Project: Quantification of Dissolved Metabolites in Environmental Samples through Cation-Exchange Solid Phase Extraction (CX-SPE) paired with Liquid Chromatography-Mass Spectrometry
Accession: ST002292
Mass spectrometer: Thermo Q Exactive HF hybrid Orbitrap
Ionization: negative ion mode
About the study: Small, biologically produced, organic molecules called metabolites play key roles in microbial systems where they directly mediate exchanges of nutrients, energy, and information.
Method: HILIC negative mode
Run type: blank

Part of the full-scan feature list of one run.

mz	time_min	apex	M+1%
228.089	8.63	6.6e4	-
230.105	8.63	6.4e4	-
107.037	8.63	6.3e4	-
255.100	8.63	4.4e4	-
150.030	8.63	4.4e4	-
92.032	8.63	4.1e4	-
94.040	8.63	4.1e4	-
176.057	8.63	4.1e4	-
112.051	8.63	3.8e4	-
149.054	8.63	3.7e4	-
215.083	8.63	3.6e4	-
91.039	8.63	3.6e4	-
105.018	8.64	5.7e4	-
212.017	8.66	6.5e4	-
79.956	8.67	2.4e5	-
560.877	8.67	4.1e4	-
120.959	8.69	2.1e5	-
167.053	8.69	1.5e5	-
226.010	8.69	4.4e4	-
215.056	8.69	4.2e4	-
61.027	8.70	8.3e4	-
93.017	8.70	4.1e4	-
138.985	8.70	4.0e4	-
217.108	8.70	3.6e4	-
94.997	8.72	5.0e4	-
393.010	8.72	4.2e4	-
258.922	8.74	4.2e4	-
366.036	8.75	5.8e4	-
61.005	8.77	5.9e4	-
188.093	8.77	4.4e4	-
79.029	8.77	3.9e4	-
93.044	8.78	5.8e4	-
158.072	8.78	4.6e4	-
217.072	8.78	4.0e4	-
99.044	8.78	3.8e4	-
115.029	8.78	3.7e4	-
92.049	8.80	1.3e5	-
137.046	8.80	4.1e4	-
199.073	8.80	4.1e4	-
94.040	8.80	3.6e4	-
122.035	8.83	2.1e5	-
66.009	8.83	2.0e5	-
76.003	8.83	5.8e4	-
94.004	8.83	5.1e4	-
84.044	8.83	4.7e4	-
242.104	8.83	4.4e4	-
123.067	8.83	4.1e4	-
115.050	8.83	3.9e4	-
146.054	8.83	3.6e4	-
61.027	8.86	6.5e4	-
237.090	8.86	4.1e4	-
107.037	8.86	4.1e4	-
215.068	8.86	3.6e4	-
187.097	8.88	2.3e5	-
193.073	8.88	5.6e4	-
188.057	8.88	5.6e4	-
115.003	8.88	5.5e4	-
230.105	8.88	5.1e4	-
154.061	8.88	4.1e4	-
178.062	8.88	4.1e4	-
142.040	8.88	3.9e4	-
257.240	8.88	3.7e4	-
180.066	8.89	4.6e4	-
204.089	8.89	4.4e4	-
122.035	8.91	1.8e5	-
174.067	8.91	5.8e4	-
113.060	8.91	4.3e4	-
148.062	8.91	4.1e4	-
127.075	8.92	6.2e4	-
94.962	8.92	4.1e4	-
61.115	8.94	1.5e5	-
537.213	8.95	3.7e4	-
166.014	8.99	4.8e4	-
61.115	9.00	1.3e5	-
227.099	9.00	5.5e4	-
94.963	9.00	5.3e4	-
176.082	9.00	3.8e4	-
136.862	9.00	3.6e4	-
96.969	9.02	1.5e5	-
141.000	9.02	1.3e5	-
211.931	9.02	4.3e4	-
288.909	9.03	2.4e5	-
114.935	9.03	1.6e5	-
224.013	9.03	1.5e5	-
209.934	9.03	1.4e5	-
169.833	9.03	1.3e5	-
167.836	9.03	1.2e5	-
92.927	9.03	8.9e4	-
61.998	9.03	7.5e4	-
94.924	9.03	6.1e4	-
98.966	9.03	5.4e4	-
226.010	9.03	5.0e4	-
270.899	9.03	4.2e4	-
259.936	9.05	6.8e4	-
134.894	9.05	4.6e4	-
61.017	9.06	1.2e5	-
268.902	9.06	6.9e4	-
171.831	9.06	5.4e4	-
289.909	9.06	4.7e4	-
257.939	9.08	2.4e5	-
122.035	9.08	1.7e5	-
287.912	9.08	8.9e4	-
364.890	9.08	7.9e4	-
134.864	9.08	7.8e4	-
74.961	9.08	6.8e4	-
177.981	9.08	4.7e4	-
473.283	9.08	4.3e4	-
178.054	9.08	3.8e4	-
119.946	9.10	6.0e4	-
125.899	9.10	5.7e4	-
471.943	9.10	3.7e4	-
162.030	9.11	3.6e4	-
107.037	9.13	4.1e4	-
61.010	9.13	3.9e4	-
171.102	9.13	3.8e4	-
82.960	9.14	4.4e4	-
166.022	9.16	6.0e4	-
158.035	9.16	3.8e4	-
110.975	9.21	1.9e5	-
421.170	9.21	4.2e4	-
132.029	9.22	5.3e4	-
76.987	9.22	4.9e4	-
108.995	9.22	3.7e4	-
61.001	9.24	2.5e5	-
184.109	9.27	4.3e4	-
198.954	9.27	4.2e4	-
96.984	9.28	2.5e5	-
156.066	9.30	3.9e4	-
392.997	9.30	3.6e4	-
61.115	9.31	1.3e5	-
212.876	9.31	4.9e4	-
378.146	9.31	3.8e4	-
135.067	9.33	9.8e4	-
202.073	9.33	8.5e4	-
174.078	9.33	4.9e4	-
200.057	9.33	3.9e4	-
116.034	9.33	3.8e4	-
234.042	9.33	3.6e4	-
90.009	9.35	2.0e5	-
144.056	9.35	1.5e5	-
116.024	9.35	1.0e5	-
190.073	9.35	9.3e4	-
228.089	9.35	6.5e4	-
156.056	9.35	6.2e4	-
158.046	9.35	6.0e4	-
84.027	9.35	5.6e4	-
230.105	9.35	5.0e4	-
150.030	9.35	4.8e4	-
142.040	9.35	4.7e4	-
100.960	9.35	3.8e4	-
205.073	9.35	3.6e4	-
77.968	9.36	2.7e5	-
61.027	9.36	7.4e4	-
61.006	9.36	4.1e4	-
99.044	9.39	5.9e4	-
121.029	9.41	2.8e5	-
61.115	9.42	1.4e5	-
179.034	9.44	1.4e5	-
140.071	9.46	1.7e5	-
94.997	9.46	5.2e4	-
135.044	9.46	4.9e4	-
93.972	9.46	4.4e4	-
76.987	9.47	6.8e4	-
137.046	9.47	4.3e4	-
237.089	9.47	3.8e4	-
148.062	9.47	3.5e4	-
364.889	9.49	4.4e4	-
242.104	9.49	3.8e4	-
61.027	9.52	7.0e4	-
166.022	9.55	5.4e4	-
138.019	9.57	9.0e4	-
61.998	9.57	7.1e4	-
233.155	9.57	4.1e4	-
74.961	9.57	3.7e4	-
157.086	9.58	3.9e4	-
118.014	9.61	3.6e4	-
212.130	9.64	6.6e4	-
114.935	9.66	1.6e5	-
211.931	9.66	3.8e4	-
91.039	9.67	3.6e4	-
219.089	9.71	3.2e5	-
139.062	9.71	3.2e5	-
150.030	9.71	3.1e5	-
87.008	9.71	3.1e5	-
218.105	9.71	3.0e5	-
94.029	9.71	3.0e5	-
242.105	9.71	3.0e5	-
112.051	9.71	2.9e5	-
253.121	9.71	2.9e5	-
252.101	9.71	2.9e5	-
199.062	9.71	2.9e5	-
229.084	9.71	2.8e5	-
151.051	9.71	2.8e5	-
126.030	9.71	2.8e5	-
123.019	9.71	2.8e5	-
251.105	9.71	2.7e5	-
190.062	9.71	2.7e5	-
99.055	9.71	2.7e5	-
143.035	9.71	2.7e5	-
138.030	9.71	2.7e5	-
